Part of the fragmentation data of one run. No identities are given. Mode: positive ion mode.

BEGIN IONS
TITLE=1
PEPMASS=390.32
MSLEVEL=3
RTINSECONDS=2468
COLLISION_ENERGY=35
373.169 100
372.147 73
356.396 10
355.260 48
344.207 5
338.199 10
331.188 5
243.055 13
END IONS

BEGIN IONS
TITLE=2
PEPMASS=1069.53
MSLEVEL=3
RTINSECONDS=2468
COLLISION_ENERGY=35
883.434 100
809.505 10
755.371 66
727.434 6
684.407 19
656.357 6
623.340 28
613.391 10
521.357 4
495.162 13
424.142 9
END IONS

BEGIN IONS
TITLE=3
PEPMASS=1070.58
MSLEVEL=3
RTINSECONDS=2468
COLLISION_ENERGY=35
884.526 100
883.459 75
810.661 14
809.650 7
756.449 53
755.358 42
728.491 9
727.673 10
685.331 19
684.501 11
624.412 24
623.358 34
495.172 10
424.279 7
END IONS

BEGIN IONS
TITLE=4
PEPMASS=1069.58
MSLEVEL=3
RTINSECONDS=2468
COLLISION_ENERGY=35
980.512 5
883.379 100
809.602 9
755.462 64
727.182 7
684.280 17
656.362 9
623.401 34
521.060 6
495.197 16
467.247 4
424.336 6
END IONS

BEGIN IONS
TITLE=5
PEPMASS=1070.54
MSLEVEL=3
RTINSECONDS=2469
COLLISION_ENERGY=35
981.602 7
884.463 100
883.363 56
810.590 9
756.386 63
755.395 34
728.051 12
685.385 6
684.367 11
624.526 12
623.374 25
496.293 10
495.386 5
424.686 12
END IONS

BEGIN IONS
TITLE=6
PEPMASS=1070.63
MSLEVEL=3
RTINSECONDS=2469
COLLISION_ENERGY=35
884.479 100
883.623 36
810.413 10
809.461 6
756.415 51
755.349 20
685.471 13
684.252 9
624.311 25
623.227 15
496.331 9
495.289 6
467.525 6
424.214 6
END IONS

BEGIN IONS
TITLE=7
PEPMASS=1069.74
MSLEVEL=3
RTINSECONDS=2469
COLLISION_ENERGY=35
883.424 100
809.471 10
755.339 68
727.324 12
684.384 17
656.375 6
623.342 25
495.370 8
424.240 5
396.372 6
END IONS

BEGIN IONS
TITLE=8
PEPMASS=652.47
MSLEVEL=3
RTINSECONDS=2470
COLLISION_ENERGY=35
643.406 15
635.029 12
609.400 9
579.523 15
570.437 19
565.414 6
531.018 15
530.393 100
521.768 10
457.274 13
371.257 6
245.042 10
244.180 34
217.125 6
END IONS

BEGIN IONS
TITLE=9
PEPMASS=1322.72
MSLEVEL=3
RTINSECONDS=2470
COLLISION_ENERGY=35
1305.684 100
1304.726 90
1294.703 88
1276.768 16
1223.715 13
1159.773 17
1079.029 22
1078.413 48
1060.643 42
958.613 22
915.546 34
816.492 9
781.453 14
746.519 9
END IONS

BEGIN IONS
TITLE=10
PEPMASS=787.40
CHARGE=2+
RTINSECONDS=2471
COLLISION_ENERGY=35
1386.619 15
1385.504 23
1330.666 11
1329.638 19
1257.563 12
1183.681 12
1182.635 17
1071.550 15
1070.546 56
1069.528 100
809.450 18
763.421 13
503.235 30
390.233 35
END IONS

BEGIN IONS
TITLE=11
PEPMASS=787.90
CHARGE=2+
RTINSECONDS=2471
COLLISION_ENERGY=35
1387.630 11
1386.522 28
1330.699 18
1258.599 15
1183.657 20
1071.591 34
1070.564 100
1069.575 43
810.459 14
764.385 12
504.269 14
503.236 27
391.287 11
390.227 31
END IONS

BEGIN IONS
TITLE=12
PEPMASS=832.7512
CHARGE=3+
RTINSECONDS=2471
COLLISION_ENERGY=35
1980.730 6
1953.686 8
1127.343 8
1079.682 5
1078.843 100
1005.323 10
341.250 7
END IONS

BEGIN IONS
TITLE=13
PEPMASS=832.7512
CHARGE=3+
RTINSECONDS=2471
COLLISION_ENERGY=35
1128.183 4
1127.386 7
1079.669 24
1078.884 100
1005.285 6
742.668 5
341.235 9
END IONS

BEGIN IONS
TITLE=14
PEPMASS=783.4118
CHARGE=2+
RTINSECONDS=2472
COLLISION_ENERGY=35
1323.863 15
1322.704 87
1303.707 10
1060.641 25
1059.644 46
765.655 8
710.363 6
661.600 4
653.076 16
652.396 100
643.852 6
530.364 8
507.088 6
244.072 9
END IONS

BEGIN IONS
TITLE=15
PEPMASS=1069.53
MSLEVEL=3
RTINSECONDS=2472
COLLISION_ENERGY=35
980.542 7
883.505 100
809.389 12
755.330 52
727.408 7
684.321 22
656.382 9
623.401 36
613.456 4
495.239 11
END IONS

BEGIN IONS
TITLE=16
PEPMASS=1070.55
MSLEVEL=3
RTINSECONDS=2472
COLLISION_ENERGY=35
980.632 9
884.450 91
883.418 100
809.490 11
756.448 39
755.360 57
728.420 9
685.364 13
684.481 15
624.450 13
623.358 29
521.185 7
496.308 11
495.203 14
END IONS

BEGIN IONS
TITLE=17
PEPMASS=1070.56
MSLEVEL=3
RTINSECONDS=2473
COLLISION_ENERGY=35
981.478 9
884.481 100
883.590 52
809.596 9
756.487 57
755.348 45
728.239 5
685.327 16
684.462 16
624.341 15
623.284 18
614.336 5
496.297 6
495.254 15
END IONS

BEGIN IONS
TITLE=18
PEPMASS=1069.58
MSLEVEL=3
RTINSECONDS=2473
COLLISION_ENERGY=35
883.460 100
809.568 6
755.467 56
727.271 8
684.276 18
656.569 9
623.288 33
521.251 7
495.237 12
493.114 4
424.299 8
END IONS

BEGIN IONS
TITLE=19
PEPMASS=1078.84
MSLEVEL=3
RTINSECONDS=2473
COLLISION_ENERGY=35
1064.706 100
1061.646 30
1061.003 40
1056.672 19
1055.913 33
1023.487 25
1022.408 19
1014.489 24
1013.397 19
1005.231 15
974.231 49
973.612 52
966.351 16
918.335 16
END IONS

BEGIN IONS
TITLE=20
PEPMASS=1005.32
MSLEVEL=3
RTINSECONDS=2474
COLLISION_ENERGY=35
991.256 100
987.662 26
983.208 27
959.502 25
941.582 15
939.882 21
933.068 29
927.348 28
900.433 40
889.835 13
884.810 30
869.808 17
864.629 19
736.516 20
END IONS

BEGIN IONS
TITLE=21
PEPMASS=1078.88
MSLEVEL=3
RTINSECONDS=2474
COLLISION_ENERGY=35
1065.163 40
1064.533 46
1061.741 40
1060.878 30
1056.607 23
1055.959 32
1023.021 16
1022.365 26
1014.770 19
1005.382 33
973.887 100
964.810 20
918.112 13
909.922 23
END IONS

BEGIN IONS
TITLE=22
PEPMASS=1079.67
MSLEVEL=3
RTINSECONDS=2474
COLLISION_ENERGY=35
1070.247 37
1065.225 100
1062.679 18
1061.782 87
1056.905 47
1023.509 19
1022.590 38
1015.381 34
1005.655 31
974.619 30
973.986 84
965.450 27
918.863 26
910.021 18
END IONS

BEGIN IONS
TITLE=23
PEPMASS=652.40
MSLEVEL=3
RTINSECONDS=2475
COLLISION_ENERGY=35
643.546 13
634.857 12
629.372 5
579.255 14
531.379 5
530.441 100
522.035 4
521.166 13
457.557 4
245.134 6
244.252 29
END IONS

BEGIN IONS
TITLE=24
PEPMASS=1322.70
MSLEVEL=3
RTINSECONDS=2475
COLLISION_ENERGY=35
1305.776 43
1304.880 96
1295.319 17
1294.695 100
1223.744 27
1190.838 27
1159.910 16
1078.624 31
1062.842 14
1032.911 15
958.442 21
941.862 23
915.564 48
909.565 27
END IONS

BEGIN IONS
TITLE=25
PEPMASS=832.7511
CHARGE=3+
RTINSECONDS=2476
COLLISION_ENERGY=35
1127.163 4
1078.918 100
1005.258 9
341.250 7
END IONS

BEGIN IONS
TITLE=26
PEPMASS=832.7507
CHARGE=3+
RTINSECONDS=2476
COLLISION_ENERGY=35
1127.369 8
1079.680 25
1078.914 100
1005.305 7
341.248 10
END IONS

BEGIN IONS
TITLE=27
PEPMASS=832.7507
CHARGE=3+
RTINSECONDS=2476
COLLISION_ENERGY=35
1985.212 4
1127.382 10
1078.733 100
1005.182 9
341.214 7
END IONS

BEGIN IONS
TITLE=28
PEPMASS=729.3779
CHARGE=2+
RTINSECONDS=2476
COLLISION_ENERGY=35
1271.539 10
1253.737 13
1182.641 11
1143.581 8
1126.457 10
1070.640 6
1069.545 69
883.451 7
809.470 31
720.537 100
632.029 8
591.977 8
535.304 11
389.352 14
END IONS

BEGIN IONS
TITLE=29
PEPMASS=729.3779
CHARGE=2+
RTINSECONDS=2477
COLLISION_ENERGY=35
1272.627 5
1271.620 9
1183.710 5
1182.560 9
1126.495 5
1070.563 19
1069.564 34
883.378 5
810.506 5
809.446 16
720.665 100
632.303 5
535.544 11
389.286 13
END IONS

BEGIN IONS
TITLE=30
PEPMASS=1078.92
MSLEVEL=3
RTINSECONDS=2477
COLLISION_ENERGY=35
1065.357 19
1064.706 49
1061.753 35
1060.854 24
1056.218 35
1023.349 32
1022.246 20
1015.012 19
1013.246 21
1005.365 30
1004.360 17
973.764 100
952.941 13
931.181 15
END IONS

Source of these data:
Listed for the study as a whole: food metagenome, blank sample
MS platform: LTQ-FT (Thermo Fisher Scientific)
Sample: organism: food metagenome; food: Yogurt
Title: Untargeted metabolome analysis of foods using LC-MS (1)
